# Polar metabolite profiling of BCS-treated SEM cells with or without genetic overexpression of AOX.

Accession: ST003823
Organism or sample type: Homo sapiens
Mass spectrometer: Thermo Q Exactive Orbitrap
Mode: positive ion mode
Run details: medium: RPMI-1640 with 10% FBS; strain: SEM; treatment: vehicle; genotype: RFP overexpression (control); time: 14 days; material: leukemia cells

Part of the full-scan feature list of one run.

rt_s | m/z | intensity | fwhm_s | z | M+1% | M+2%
1079 | 720.769 | 3.4e6 | 23 | - | - | -
1079 | 354.894 | 2.4e6 | 26 | - | - | -
1079 | 906.770 | 2.1e6 | 22 | 1 | 13 | -
1079 | 358.891 | 1.6e6 | 26 | - | - | -
1079 | 711.750 | 1.3e6 | 20 | - | - | -
1079 | 780.794 | 1.2e6 | 18 | - | - | -
1079 | 678.761 | 1.1e6 | 22 | 1 | 18 | -
1079 | 665.817 | 9.5e5 | 23 | 1 | 16 | -
1079 | 864.776 | 8.1e5 | 19 | 1 | 27 | -
1079 | 157.083 | 7.1e5 | 23 | - | - | -
1079 | 870.694 | 7.0e5 | 23 | - | - | -
1079 | 694.841 | 7.0e5 | 25 | - | - | -
1079 | 610.859 | 6.8e5 | 25 | - | - | -
1079 | 939.745 | 6.1e5 | 20 | - | - | -
1080 | 128.953 | 2.8e8 | 31 | - | - | -
1080 | 274.910 | 8.5e7 | 29 | - | - | -
1080 | 340.880 | 4.8e7 | 26 | - | - | -
1080 | 552.811 | 1.4e7 | 23 | 1 | 7 | 4
1080 | 318.898 | 1.4e7 | 26 | 1 | 4 | -
1080 | 402.880 | 1.0e7 | 26 | 1 | 5 | 3
1080 | 208.938 | 7.9e6 | 31 | - | - | -
1080 | 658.770 | 6.6e6 | 22 | 1 | 10 | -
1080 | 314.902 | 6.1e6 | 26 | 1 | 4 | 2
1080 | 464.881 | 4.6e6 | 26 | 1 | 9 | 4
1080 | 654.825 | 4.6e6 | 22 | - | - | -
1080 | 676.803 | 4.3e6 | 25 | 1 | 10 | 4
1080 | 420.865 | 3.4e6 | 25 | 1 | 6 | -
1080 | 738.807 | 2.4e6 | 22 | 1 | 12 | -
1080 | 716.824 | 2.0e6 | 23 | 1 | 15 | 8
1080 | 826.734 | 1.9e6 | 22 | 1 | 12 | -
1080 | 742.752 | 1.4e6 | 22 | 1 | 12 | -
1080 | 954.676 | 1.3e6 | 23 | 1 | 13 | -
1080 | 800.805 | 1.3e6 | 22 | - | - | -
1080 | 276.913 | 1.3e6 | 28 | - | - | -
1080 | 625.782 | 1.1e6 | 19 | 1 | 14 | -
1080 | 707.805 | 1.1e6 | 23 | - | - | -
1080 | 950.731 | 1.0e6 | 22 | - | - | -
1080 | 623.824 | 9.6e5 | 22 | - | - | -
1080 | 866.752 | 9.1e5 | 22 | - | - | -
1080 | 645.806 | 8.9e5 | 18 | - | - | -
1080 | 848.711 | 8.8e5 | 19 | - | - | -
1080 | 612.832 | 8.4e5 | 22 | - | - | -
1080 | 643.834 | 8.3e5 | 22 | - | - | -
1080 | 519.838 | 6.9e5 | 19 | - | - | -
1080 | 855.757 | 6.7e5 | 20 | - | - | -
1082 | 380.873 | 3.2e7 | 26 | 1 | 4 | 3
1082 | 446.844 | 2.6e7 | 25 | 1 | 5 | -
1082 | 486.837 | 1.6e7 | 25 | - | - | -
1082 | 530.828 | 6.1e6 | 25 | - | - | -
1082 | 592.801 | 6.1e6 | 22 | 1 | 6 | -
1082 | 614.805 | 5.8e6 | 25 | 1 | 8 | 4
1082 | 592.827 | 5.5e6 | 23 | 1 | 8 | 3
1082 | 636.788 | 5.4e6 | 23 | - | - | -
1082 | 698.786 | 4.1e6 | 22 | - | - | -
1082 | 764.730 | 2.9e6 | 22 | - | - | -
1082 | 804.753 | 2.4e6 | 22 | - | - | -
1082 | 822.788 | 2.1e6 | 22 | 1 | 14 | -
1082 | 698.759 | 2.1e6 | 23 | 1 | 9 | -
1082 | 541.819 | 1.4e6 | 22 | - | - | -
1082 | 605.790 | 1.4e6 | 22 | - | - | -
1082 | 581.835 | 1.2e6 | 19 | - | - | -
1082 | 718.796 | 1.1e6 | 20 | - | - | -
1082 | 932.699 | 9.5e5 | 20 | - | - | -
1082 | 802.778 | 9.3e5 | 19 | - | - | -
1082 | 910.718 | 8.1e5 | 20 | - | - | -
1082 | 886.759 | 8.0e5 | 19 | - | - | -
1082 | 583.808 | 7.9e5 | 20 | - | - | -
1082 | 667.789 | 7.1e5 | 20 | - | - | -
1082 | 948.758 | 6.9e5 | 19 | - | - | -
1082 | 917.761 | 6.5e5 | 20 | - | - | -
1082 | 740.779 | 6.2e5 | 19 | - | - | -
1082 | 895.778 | 6.0e5 | 18 | - | - | -
1083 | 424.863 | 1.1e7 | 26 | 1 | 5 | -
1083 | 296.917 | 6.5e6 | 29 | - | - | -
1083 | 508.845 | 6.1e6 | 25 | - | - | -
1083 | 570.844 | 5.1e6 | 25 | - | - | -
1083 | 526.882 | 2.6e6 | 26 | 1 | 8 | -
1083 | 632.842 | 2.4e6 | 26 | 1 | 13 | 6
1083 | 130.957 | 1.8e6 | 32 | - | - | -
1083 | 990.752 | 1.3e6 | 22 | 1 | 17 | -
1083 | 696.813 | 1.2e6 | 19 | 1 | 12 | -
1083 | 833.780 | 1.0e6 | 20 | 1 | 19 | -
1083 | 791.786 | 1.0e6 | 18 | - | - | -
1083 | 727.815 | 1.0e6 | 20 | - | - | -
1083 | 749.793 | 1.0e6 | 22 | 1 | 17 | -
1083 | 875.767 | 9.6e5 | 19 | - | - | -
1083 | 968.769 | 8.8e5 | 22 | - | - | -
1083 | 687.794 | 8.7e5 | 23 | - | - | -
1083 | 853.785 | 7.6e5 | 20 | - | - | -
1085 | 234.917 | 9.3e7 | 29 | 1 | 2 | 1
1085 | 548.865 | 2.7e6 | 25 | 1 | 10 | -
1085 | 275.913 | 2.2e6 | 26 | - | - | -
1085 | 128.948 | 1.9e6 | 19 | - | - | -
1085 | 342.884 | 9.5e5 | 26 | - | - | -
1085 | 128.960 | 9.1e5 | 28 | - | - | -
1085 | 603.818 | 8.7e5 | 20 | - | - | -
1085 | 601.845 | 7.1e5 | 22 | - | - | -
1085 | 128.915 | 6.5e5 | 23 | - | - | -
1085 | 274.894 | 6.3e5 | 28 | - | - | -
1086 | 168.946 | 3.2e7 | 31 | - | - | -
